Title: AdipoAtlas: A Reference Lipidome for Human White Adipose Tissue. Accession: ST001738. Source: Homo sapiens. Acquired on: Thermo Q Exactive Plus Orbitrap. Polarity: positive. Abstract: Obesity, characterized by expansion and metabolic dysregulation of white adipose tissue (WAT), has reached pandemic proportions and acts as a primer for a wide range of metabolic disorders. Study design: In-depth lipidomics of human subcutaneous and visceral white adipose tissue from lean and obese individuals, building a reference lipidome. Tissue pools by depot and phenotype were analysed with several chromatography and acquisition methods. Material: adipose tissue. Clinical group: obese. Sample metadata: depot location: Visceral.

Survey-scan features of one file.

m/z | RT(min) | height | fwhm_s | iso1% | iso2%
200.997 | 8.36 | 2.6e6 | 9 | - | -
157.975 | 8.36 | 2.6e6 | 6 | - | -
211.012 | 8.36 | 8.7e5 | 9 | - | -
175.985 | 8.36 | 6.6e5 | 5 | - | -
165.051 | 8.37 | 1.7e6 | 7 | - | -
510.356 | 8.38 | 1.2e6 | 5 | 23 | -
165.077 | 8.39 | 1.4e6 | 3 | - | -
175.098 | 8.39 | 9.3e5 | 3 | - | -
703.575 | 8.39 | 7.1e5 | 7 | - | -
558.296 | 8.39 | 5.8e5 | 6 | - | -
542.322 | 8.40 | 2.8e6 | 5 | 28 | 4
584.357 | 8.40 | 2.3e6 | 7 | 53 | -
606.370 | 8.40 | 1.9e6 | 7 | 60 | -
166.086 | 8.41 | 1.5e6 | 5 | - | -
199.999 | 8.41 | 9.6e5 | 9 | - | -
153.114 | 8.42 | 2.4e6 | 10 | - | -
178.109 | 8.42 | 1.0e6 | 7 | - | -
167.129 | 8.42 | 9.9e5 | 7 | 8 | -
180.124 | 8.42 | 5.5e5 | 7 | - | -
194.140 | 8.42 | 5.4e5 | 9 | - | -
155.129 | 8.42 | 5.0e5 | 7 | - | -
151.098 | 8.42 | 2.6e6 | 8 | 9 | 4
165.114 | 8.42 | 1.5e6 | 6 | 12 | -
175.098 | 8.42 | 1.4e6 | 4 | - | -
152.082 | 8.42 | 1.3e6 | 6 | 7 | -
167.093 | 8.42 | 1.1e6 | 16 | - | -
190.109 | 8.42 | 1.1e6 | 7 | - | -
202.109 | 8.42 | 9.4e5 | 6 | - | -
186.995 | 8.43 | 1.1e6 | 6 | - | -
192.124 | 8.43 | 9.6e5 | 7 | - | -
594.308 | 8.43 | 6.7e5 | 4 | 22 | -
222.005 | 8.43 | 6.6e5 | 9 | - | -
169.108 | 8.43 | 5.8e5 | 10 | - | -
152.118 | 8.43 | 4.9e5 | 7 | - | -
166.086 | 8.44 | 1.7e6 | 4 | - | -
534.296 | 8.44 | 1.7e6 | 4 | 28 | -
585.360 | 8.44 | 5.1e5 | 7 | 36 | -
161.082 | 8.46 | 2.6e6 | 6 | - | -
160.074 | 8.46 | 6.8e5 | 4 | - | -
200.093 | 8.46 | 6.7e5 | 7 | - | -
